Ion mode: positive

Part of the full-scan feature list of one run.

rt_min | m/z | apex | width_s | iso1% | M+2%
14.69 | 677.381 | 5.1e1 | 5 | - | -
14.69 | 825.547 | 4.4e1 | 6 | - | -
14.69 | 782.499 | 4.3e1 | 3 | - | -
14.70 | 264.407 | 1.8e2 | 10 | - | -
14.70 | 389.176 | 1.4e2 | 11 | 50 | -
14.70 | 761.444 | 1.3e2 | 6 | - | -
14.70 | 264.734 | 1.3e2 | 10 | 33 | -
14.70 | 264.190 | 1.1e2 | 10 | - | -
14.70 | 262.838 | 1.1e2 | 10 | - | -
14.70 | 264.534 | 1.0e2 | 7 | - | -
14.70 | 487.337 | 1.0e2 | 7 | 32 | -
14.70 | 717.382 | 7.7e1 | 6 | - | -
14.70 | 821.487 | 7.6e1 | 6 | - | -
14.70 | 645.410 | 5.9e1 | 3 | - | -
14.70 | 505.349 | 4.3e1 | 9 | - | -
14.71 | 703.431 | 1.3e2 | 6 | 51 | -
14.71 | 808.498 | 1.1e2 | 5 | - | -
14.71 | 820.490 | 7.1e1 | 5 | - | -
14.71 | 712.428 | 6.0e1 | 6 | - | -
14.71 | 749.396 | 5.7e1 | 4 | - | -
14.71 | 727.451 | 5.0e1 | 8 | 70 | -
14.71 | 531.358 | 4.5e1 | 6 | - | -
14.71 | 498.303 | 4.3e1 | 11 | - | -
14.71 | 222.180 | 1.8e2 | 12 | - | -
14.71 | 643.444 | 1.3e2 | 16 | - | -
14.71 | 638.275 | 6.8e1 | 5 | - | -
14.71 | 335.254 | 6.4e1 | 11 | - | -
14.71 | 665.401 | 5.2e1 | 22 | - | -
14.71 | 435.270 | 5.0e1 | 8 | - | -
14.71 | 736.475 | 4.8e1 | 16 | - | -
14.71 | 639.400 | 4.6e1 | 6 | - | -
14.71 | 417.697 | 4.6e1 | 2 | - | -
14.72 | 626.265 | 1.3e2 | 11 | - | -
14.72 | 278.243 | 1.2e2 | 7 | - | -
14.72 | 984.578 | 7.5e1 | 23 | 53 | -
14.72 | 264.860 | 6.7e1 | 9 | - | -
14.72 | 328.241 | 5.9e1 | 7 | - | -
14.72 | 503.340 | 5.6e1 | 9 | - | -
14.72 | 825.368 | 4.4e1 | 6 | - | -
14.72 | 238.175 | 4.4e1 | 5 | - | -
